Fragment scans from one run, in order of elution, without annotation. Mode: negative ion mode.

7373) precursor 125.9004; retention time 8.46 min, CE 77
125.9001 (100), 51.6070 (2), 110.1432 (2), 56.1852 (2), 54.1808 (2)

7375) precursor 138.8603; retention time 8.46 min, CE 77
138.8604 (100), 95.6967 (6), 69.7470 (6), 40.8245 (5)

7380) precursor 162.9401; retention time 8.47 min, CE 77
61.9885 (100), 118.9928 (9), 45.9935 (7), 118.9747 (6)

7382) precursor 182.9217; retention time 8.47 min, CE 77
83.0252 (100), 114.9208 (19), 182.9219 (17), 59.0141 (9), 73.9097 (7)

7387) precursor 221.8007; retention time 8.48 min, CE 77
123.9023 (100), 221.8008 (16), 132.8678 (1)

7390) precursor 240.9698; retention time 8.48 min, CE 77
59.0139 (100), 63.6901 (7), 149.8915 (6), 77.7226 (6), 114.3578 (6), 138.5571 (5)

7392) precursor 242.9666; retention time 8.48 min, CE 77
59.0139 (100), 64.1716 (9), 139.7970 (8), 228.2748 (8), 71.3138 (8), 156.7965 (8), 78.7535 (8)

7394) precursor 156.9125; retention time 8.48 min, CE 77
59.0139 (100), 112.9230 (5), 50.0792 (1), 156.9138 (1)

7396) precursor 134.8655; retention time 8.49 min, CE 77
134.8656 (100), 134.8379 (1)

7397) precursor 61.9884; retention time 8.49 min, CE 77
61.9885 (100), 45.9935 (8)

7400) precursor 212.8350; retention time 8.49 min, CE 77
114.9365 (100), 123.9025 (28), 96.9246 (7), 59.9377 (7), 156.9193 (7), 196.7808 (6), 149.9436 (6), 54.0187 (6)

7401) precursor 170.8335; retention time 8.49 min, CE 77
170.8339 (100), 53.9614 (35), 76.0547 (26), 93.9875 (25), 74.0313 (25)

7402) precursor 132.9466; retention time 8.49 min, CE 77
132.8681 (100), 132.8415 (1)

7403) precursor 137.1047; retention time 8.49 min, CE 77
137.1052 (100), 133.1304 (8), 71.9813 (8)

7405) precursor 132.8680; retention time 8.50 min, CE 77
132.8681 (100), 132.8892 (1), 132.8410 (1), 132.8475 (1)

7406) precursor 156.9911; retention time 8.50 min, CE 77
59.0140 (100), 112.9226 (7), 78.4502 (1), 119.3684 (1), 40.6266 (1), 41.7980 (1), 82.3988 (1), 47.2185 (1)

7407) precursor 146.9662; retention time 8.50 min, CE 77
61.9885 (100), 45.9935 (3), 146.9662 (2)

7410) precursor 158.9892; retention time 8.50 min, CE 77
59.0141 (100), 114.9206 (45), 116.9291 (17), 62.0647 (12), 42.0247 (12)

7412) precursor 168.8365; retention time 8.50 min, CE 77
168.8364 (100), 87.0086 (26), 133.1467 (23), 58.0519 (22), 69.0096 (21)

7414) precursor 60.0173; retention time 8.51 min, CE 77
60.0173 (100)

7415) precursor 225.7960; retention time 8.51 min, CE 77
125.9001 (100), 123.9023 (24), 127.8976 (23), 225.7961 (18), 68.9863 (1)

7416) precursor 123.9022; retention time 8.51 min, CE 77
123.9023 (100), 114.9680 (1)

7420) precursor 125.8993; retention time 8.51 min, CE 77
125.9001 (100), 122.7134 (2), 50.7787 (1)

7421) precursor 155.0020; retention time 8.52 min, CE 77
40.6898 (100), 93.0731 (91), 59.8516 (90), 49.8881 (85), 45.2067 (84), 96.7070 (82)

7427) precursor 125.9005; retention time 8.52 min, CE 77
125.9000 (100), 60.3086 (2), 112.4619 (2), 68.9376 (2), 69.2617 (1), 42.1091 (1), 64.1426 (1), 59.9004 (1)

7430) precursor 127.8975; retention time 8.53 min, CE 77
127.8975 (100), 41.5160 (11), 46.1516 (9), 46.2495 (9), 84.2627 (8), 61.7570 (8), 81.5778 (8)

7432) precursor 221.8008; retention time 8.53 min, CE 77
123.9023 (100), 221.8009 (19), 132.8681 (1)

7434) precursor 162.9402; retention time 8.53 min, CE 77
61.9885 (100), 118.9927 (10), 77.9888 (7), 80.0227 (6)

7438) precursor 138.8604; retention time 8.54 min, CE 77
138.8604 (100), 46.7770 (8), 80.0002 (8), 63.1336 (8)

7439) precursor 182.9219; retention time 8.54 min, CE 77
83.0253 (100), 182.9223 (13), 59.0142 (10), 61.9468 (9)

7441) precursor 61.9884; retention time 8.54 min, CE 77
61.9885 (100), 45.9935 (7)

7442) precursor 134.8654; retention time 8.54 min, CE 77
134.8656 (100), 134.8924 (3)

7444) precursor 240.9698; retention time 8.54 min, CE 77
59.0139 (100), 219.2630 (6), 75.1241 (6), 115.2468 (6), 52.5363 (6), 189.3512 (6), 161.2932 (6)

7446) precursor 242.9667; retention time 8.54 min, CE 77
59.0139 (100), 107.7785 (12), 55.0737 (12), 221.2895 (11), 64.3017 (11), 60.1741 (10), 111.2100 (10)

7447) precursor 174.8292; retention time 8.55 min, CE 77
174.8284 (100), 80.2489 (20), 127.3687 (18), 133.1902 (17), 46.4432 (17), 44.1335 (16), 166.1401 (16), 132.3654 (15), 45.5504 (15)

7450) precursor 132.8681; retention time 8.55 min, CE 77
132.8681 (100), 132.8947 (1), 132.9097 (1)

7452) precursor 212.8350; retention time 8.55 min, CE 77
114.9364 (100), 123.9027 (34), 212.8355 (12), 135.1267 (8), 197.9014 (7)

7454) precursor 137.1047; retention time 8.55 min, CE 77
137.1048 (100), 46.0658 (11), 41.9511 (10), 40.9767 (9)

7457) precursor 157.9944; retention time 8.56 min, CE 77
57.9757 (100), 59.0140 (42), 60.0174 (34), 117.0433 (19)

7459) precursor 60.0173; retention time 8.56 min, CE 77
60.0173 (100)

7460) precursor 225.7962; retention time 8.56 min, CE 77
125.9001 (100), 127.8975 (24), 123.9022 (24), 225.7965 (20), 136.8643 (1), 134.8656 (1)

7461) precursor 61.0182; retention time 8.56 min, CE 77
61.0182 (100)

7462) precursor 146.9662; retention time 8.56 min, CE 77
61.9885 (100), 45.9936 (4)

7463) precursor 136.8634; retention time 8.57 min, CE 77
136.8631 (100), 93.0348 (1)

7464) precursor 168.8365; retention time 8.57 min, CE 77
168.8364 (100), 72.0359 (12), 58.0433 (10), 128.1894 (10), 94.2569 (10), 54.1133 (9), 54.7091 (9)

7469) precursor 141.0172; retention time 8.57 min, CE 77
59.0140 (100)

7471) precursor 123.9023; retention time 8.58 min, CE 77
123.9024 (100), 52.0116 (1), 41.0146 (1)

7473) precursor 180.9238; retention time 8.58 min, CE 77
83.0251 (100), 180.9230 (13), 112.9227 (10), 92.9776 (9), 62.0513 (8), 79.9714 (7)

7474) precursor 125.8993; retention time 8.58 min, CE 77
125.9001 (100), 44.0300 (2), 42.0316 (1), 55.0286 (1)

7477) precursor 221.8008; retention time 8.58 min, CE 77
123.9023 (100), 221.8008 (17), 132.8683 (1)

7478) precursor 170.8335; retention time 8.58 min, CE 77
170.8337 (100), 116.8600 (4), 40.9352 (4)

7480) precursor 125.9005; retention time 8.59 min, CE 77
125.9001 (100), 84.4180 (2), 44.6781 (2), 57.5602 (1), 70.4985 (1), 97.3933 (1)

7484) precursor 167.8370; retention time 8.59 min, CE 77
132.8683 (100), 64.7957 (14), 50.8834 (13), 46.3402 (12), 58.5481 (12), 148.3108 (12), 43.5085 (11), 68.0564 (11), 40.5089 (11)

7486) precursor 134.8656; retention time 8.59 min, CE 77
134.8657 (100), 134.8928 (4), 134.8438 (1), 134.9084 (1)

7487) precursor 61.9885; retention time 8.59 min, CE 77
61.9885 (100), 45.9936 (8)

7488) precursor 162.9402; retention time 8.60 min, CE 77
61.9885 (100), 118.9940 (11), 116.5062 (10), 64.7268 (9), 71.3831 (9), 58.9829 (7)

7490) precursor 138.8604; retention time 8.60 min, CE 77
138.8604 (100), 94.0495 (7), 92.0248 (6), 131.9165 (6)

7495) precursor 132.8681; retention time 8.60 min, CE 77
132.8682 (100), 132.8889 (1), 132.8419 (1), 132.9111 (1)

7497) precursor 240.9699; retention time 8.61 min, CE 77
59.0140 (100), 139.1458 (6), 102.9903 (6)

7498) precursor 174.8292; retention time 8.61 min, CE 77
174.8287 (100), 54.7658 (11), 116.9588 (11), 65.2169 (11), 56.0985 (10)

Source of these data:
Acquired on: Thermo Orbitrap Exploris 240
Run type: pooled QC
Sample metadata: material: Bacterial cells
Study: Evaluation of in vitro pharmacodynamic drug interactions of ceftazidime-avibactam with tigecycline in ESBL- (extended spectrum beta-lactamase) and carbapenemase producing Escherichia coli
